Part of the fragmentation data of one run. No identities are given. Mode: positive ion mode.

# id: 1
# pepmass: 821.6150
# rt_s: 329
498.3779 <1000>
480.3680 <324>
707.4453 <258>
499.3805 <238>
709.4604 <144>
236.1486 <136>
708.4503 <113>
481.3700 <74>
778.5065 <65>
690.4208 <53>
710.4666 <47>
692.4313 <44>
780.5211 <33>
500.3835 <30>
691.4236 <25>
779.5146 <25>
$$$$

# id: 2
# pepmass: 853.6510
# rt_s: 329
498.3792 <1000>
739.4740 <637>
480.3684 <392>
236.1487 <311>
499.3824 <311>
740.4794 <254>
722.4457 <181>
810.5287 <137>
481.3698 <117>
741.4794 <85>
811.5381 <65>
723.4466 <55>
237.1503 <31>
500.3903 <28>
836.4542 <21>
708.4365 <21>
$$$$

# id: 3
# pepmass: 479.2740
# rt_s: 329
479.2780 <1000>
451.2811 <21>
452.2838 <5>
$$$$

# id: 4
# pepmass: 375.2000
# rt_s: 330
358.2741 <1000>
340.1168 <561>
358.1258 <502>
318.0607 <442>
346.1257 <240>
290.0633 <170>
308.0595 <163>
301.2268 <156>
244.1945 <153>
300.1445 <146>
359.2735 <135>
319.0629 <124>
357.2175 <111>
286.1315 <102>
234.1465 <100>
359.2876 <96>
358.2322 <94>
359.1318 <92>
$$$$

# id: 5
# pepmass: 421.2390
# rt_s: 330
405.2726 <1000>
403.2601 <783>
211.1481 <422>
295.2020 <387>
379.2431 <385>
391.2965 <384>
404.2654 <377>
393.2723 <363>
237.1256 <345>
258.1462 <344>
235.1514 <343>
364.2818 <326>
119.0821 <312>
263.1457 <307>
209.1302 <306>
281.1512 <306>
406.2798 <280>
247.1407 <276>
$$$$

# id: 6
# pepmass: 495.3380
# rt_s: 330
236.1493 <1000>
478.3531 <590>
480.3679 <539>
184.0708 <249>
478.3312 <221>
479.3477 <182>
480.1955 <154>
310.1176 <129>
450.3346 <108>
237.1511 <106>
321.2227 <105>
144.1022 <101>
254.1199 <85>
387.2158 <85>
477.2711 <76>
480.3105 <76>
436.2585 <74>
403.2957 <67>
$$$$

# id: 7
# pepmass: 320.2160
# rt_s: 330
265.1783 <1000>
179.1435 <836>
303.2367 <613>
249.1255 <363>
222.1818 <331>
262.1506 <323>
263.1413 <281>
143.0790 <276>
137.0941 <264>
291.2012 <245>
279.1149 <222>
320.2131 <215>
261.1696 <209>
279.1962 <206>
123.1230 <196>
180.1411 <196>
249.1640 <176>
119.0853 <170>
$$$$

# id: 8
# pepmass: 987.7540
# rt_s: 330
615.3909 <1000>
616.4030 <861>
208.1019 <788>
875.5507 <750>
882.4523 <591>
421.3157 <582>
585.1509 <558>
225.1259 <528>
971.3615 <525>
269.1243 <524>
415.1007 <524>
243.1416 <521>
858.5175 <520>
968.5843 <510>
355.1868 <454>
485.2650 <440>
197.1287 <413>
247.1258 <409>
$$$$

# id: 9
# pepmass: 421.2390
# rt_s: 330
405.2745 <1000>
403.2641 <929>
405.2952 <832>
404.2681 <818>
364.2849 <628>
283.1714 <603>
131.0890 <582>
187.1134 <501>
361.2375 <493>
333.1709 <488>
235.1461 <464>
406.2843 <435>
237.1315 <426>
317.1674 <415>
185.0948 <381>
281.1473 <373>
227.1400 <334>
213.1262 <328>
$$$$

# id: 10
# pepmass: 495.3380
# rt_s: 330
236.1488 <1000>
478.3499 <585>
480.3657 <346>
450.3323 <249>
495.3381 <218>
479.3557 <159>
451.3402 <93>
184.0743 <87>
184.0636 <55>
480.2830 <54>
466.3304 <52>
353.1322 <51>
453.2813 <51>
361.2831 <49>
481.3115 <47>
478.3138 <47>
438.1595 <46>
477.3394 <45>
$$$$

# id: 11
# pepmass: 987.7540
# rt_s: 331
616.3947 <1000>
615.3995 <722>
123.0497 <656>
131.0811 <570>
970.4272 <559>
355.1910 <506>
510.1859 <502>
453.2299 <477>
113.0585 <440>
198.0638 <440>
920.3226 <415>
401.2907 <369>
832.3730 <357>
237.0650 <353>
408.0433 <353>
969.5741 <349>
351.1206 <315>
611.1831 <315>
$$$$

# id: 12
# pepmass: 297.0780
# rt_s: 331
195.0553 <1000>
251.1177 <856>
279.1122 <789>
280.1152 <160>
252.1209 <157>
269.1278 <141>
196.0581 <133>
167.0601 <95>
224.1059 <64>
236.0941 <57>
234.0921 <37>
270.1310 <33>
$$$$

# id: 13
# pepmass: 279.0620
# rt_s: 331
167.0597 <1000>
201.0462 <595>
195.0526 <368>
185.0705 <211>
202.0512 <183>
168.0644 <131>
262.1332 <99>
212.0832 <91>
263.1301 <81>
263.1424 <78>
224.0767 <78>
140.0477 <76>
221.1352 <75>
131.0824 <73>
196.0527 <72>
213.0688 <66>
264.1441 <62>
224.0918 <55>
$$$$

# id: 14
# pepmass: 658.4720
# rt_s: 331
185.0978 <1000>
614.4322 <998>
615.4366 <465>
186.1041 <418>
230.0947 <362>
596.4257 <166>
616.4317 <130>
597.4285 <80>
528.3680 <79>
127.0298 <77>
658.4686 <74>
428.1729 <56>
431.2388 <42>
462.1514 <41>
363.1433 <41>
499.3707 <39>
599.3859 <36>
490.1431 <34>
$$$$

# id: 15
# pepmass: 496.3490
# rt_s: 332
496.3457 <1000>
236.1500 <162>
478.3537 <80>
480.3662 <63>
361.2832 <46>
453.3307 <40>
479.3523 <32>
450.3340 <27>
369.2002 <26>
237.1505 <24>
362.2879 <19>
481.3725 <16>
481.2893 <12>
477.3309 <12>
479.2343 <12>
454.3275 <11>
466.3243 <10>
313.1165 <10>
$$$$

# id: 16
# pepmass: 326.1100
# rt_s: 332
280.1437 <1000>
281.1487 <299>
167.0628 <111>
195.0519 <99>
213.0660 <81>
167.0530 <70>
287.0811 <32>
264.1424 <31>
144.0961 <30>
257.1016 <30>
213.1680 <30>
254.1118 <27>
297.0727 <27>
310.0803 <26>
243.1312 <26>
300.0284 <26>
212.0827 <25>
307.1684 <23>
$$$$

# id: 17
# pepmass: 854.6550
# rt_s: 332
498.3797 <1000>
480.3665 <522>
236.1491 <461>
499.3811 <454>
739.4743 <290>
740.4730 <262>
722.4442 <142>
481.3819 <130>
481.3560 <94>
500.3844 <86>
237.1534 <75>
723.4504 <63>
741.4570 <49>
810.5540 <34>
724.4555 <34>
478.2204 <33>
393.3014 <29>
811.5298 <27>
$$$$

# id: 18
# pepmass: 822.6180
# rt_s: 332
498.3778 <1000>
480.3669 <421>
499.3846 <278>
707.4451 <215>
236.1496 <215>
709.4610 <192>
708.4427 <157>
778.4944 <151>
481.3719 <127>
654.2371 <124>
690.4173 <104>
500.3865 <78>
144.1018 <74>
692.4308 <69>
787.4860 <54>
779.5142 <50>
732.1787 <47>
793.3918 <45>
$$$$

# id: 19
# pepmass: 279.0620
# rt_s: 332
201.0460 <1000>
167.0592 <576>
237.0999 <166>
212.0842 <162>
202.0492 <161>
210.0906 <129>
195.0509 <122>
264.1357 <115>
124.0402 <94>
265.1489 <84>
195.0607 <83>
262.1340 <82>
265.0867 <80>
263.1383 <79>
183.1181 <73>
218.1173 <64>
224.1557 <62>
236.1144 <61>
$$$$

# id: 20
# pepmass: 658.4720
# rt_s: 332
614.4321 <1000>
185.0979 <976>
615.4379 <423>
462.1538 <367>
186.1061 <360>
658.4724 <218>
526.3600 <217>
490.1473 <195>
334.2124 <158>
187.1201 <148>
616.4323 <148>
625.2411 <147>
527.3625 <143>
230.0957 <137>
596.4338 <129>
127.0336 <124>
198.0368 <122>
528.3742 <113>
$$$$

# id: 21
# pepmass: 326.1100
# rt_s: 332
280.1419 <1000>
281.1459 <258>
167.0628 <150>
195.0605 <117>
282.1542 <98>
309.0796 <89>
292.1865 <83>
212.0845 <76>
299.0718 <75>
301.1578 <72>
223.1098 <71>
309.1830 <70>
279.0968 <68>
259.0642 <67>
311.0965 <64>
297.0718 <64>
299.0517 <63>
213.0673 <63>
$$$$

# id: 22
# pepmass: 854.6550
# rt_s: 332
498.3788 <1000>
236.1483 <450>
480.3660 <417>
499.3821 <309>
739.4706 <198>
481.3693 <137>
740.4747 <117>
722.4457 <115>
500.3825 <70>
723.4470 <53>
741.4564 <39>
836.5652 <35>
237.1620 <30>
741.4887 <29>
315.1506 <28>
214.1578 <27>
262.1013 <26>
755.4433 <26>
$$$$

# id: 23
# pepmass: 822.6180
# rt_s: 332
498.3791 <1000>
480.3666 <379>
654.2361 <318>
236.1467 <301>
707.4334 <215>
708.4421 <201>
499.3763 <149>
709.4677 <118>
791.2763 <89>
481.3752 <84>
500.3834 <75>
499.3978 <74>
500.4103 <66>
288.1263 <64>
690.4203 <57>
556.2765 <55>
732.1813 <54>
691.4205 <51>
$$$$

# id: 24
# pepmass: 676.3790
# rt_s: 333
659.2222 <1000>
544.3599 <653>
676.3745 <437>
658.3007 <361>
641.3262 <290>
578.1628 <257>
507.2494 <248>
659.3127 <240>
247.0831 <224>
564.1414 <205>
545.3652 <192>
660.2324 <183>
386.2139 <161>
660.3005 <158>
644.3715 <156>
420.2503 <153>
633.3663 <149>
445.1252 <148>
$$$$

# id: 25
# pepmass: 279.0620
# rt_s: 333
201.0464 <1000>
237.1013 <189>
264.1006 <133>
210.0896 <128>
239.0843 <96>
222.0820 <94>
265.1573 <88>
225.1774 <87>
253.1841 <78>
265.0994 <78>
263.1442 <75>
237.1247 <75>
202.0468 <71>
235.1024 <68>
223.1160 <67>
219.0838 <64>
181.0994 <62>
195.1160 <62>
$$$$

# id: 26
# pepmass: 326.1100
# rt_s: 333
280.1441 <1000>
167.0600 <305>
281.1392 <302>
309.0769 <253>
195.0523 <242>
107.0860 <236>
209.1316 <218>
271.1664 <216>
311.2008 <191>
299.1901 <187>
171.0815 <174>
309.1495 <159>
238.0479 <158>
187.0849 <151>
265.1598 <146>
281.1557 <143>
255.1055 <141>
300.0464 <135>
$$$$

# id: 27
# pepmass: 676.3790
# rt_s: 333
544.3728 <1000>
647.2279 <916>
562.2997 <634>
676.3766 <585>
660.2308 <507>
578.1578 <491>
616.3599 <488>
659.2382 <484>
484.2219 <478>
218.1485 <477>
406.3282 <468>
191.0714 <454>
251.1022 <382>
474.2708 <347>
251.1622 <342>
658.4138 <336>
436.1576 <330>
520.1393 <328>
$$$$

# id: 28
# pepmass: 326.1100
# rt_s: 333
280.1445 <1000>
213.1284 <228>
251.1375 <215>
309.0848 <201>
200.0549 <187>
245.0941 <169>
212.0836 <159>
309.0629 <145>
256.1488 <141>
309.1835 <139>
281.1380 <132>
241.1952 <120>
298.0735 <118>
147.0823 <118>
281.1546 <117>
251.1703 <117>
308.0569 <105>
229.0902 <104>
$$$$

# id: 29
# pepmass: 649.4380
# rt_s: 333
495.3941 <1000>
496.3964 <276>
631.3762 <104>
632.3726 <95>
462.1399 <59>
633.2449 <55>
575.3492 <45>
621.3904 <39>
497.3977 <35>
603.3698 <33>
557.3303 <33>
552.1530 <29>
491.1904 <28>
553.4332 <27>
534.1387 <26>
521.1226 <25>
619.3452 <24>
615.2375 <24>
$$$$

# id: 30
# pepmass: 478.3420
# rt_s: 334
144.1019 <1000>
434.3624 <377>
391.2818 <202>
162.1112 <135>
200.1280 <133>
435.3651 <125>
462.3737 <85>
$$$$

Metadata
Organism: Lecanicillium psalliotae
Acquired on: Xevo TQ MS
Strain: H35
Medium: brown rice
Title: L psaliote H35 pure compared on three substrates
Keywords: Hyperparasite fungi
Accession: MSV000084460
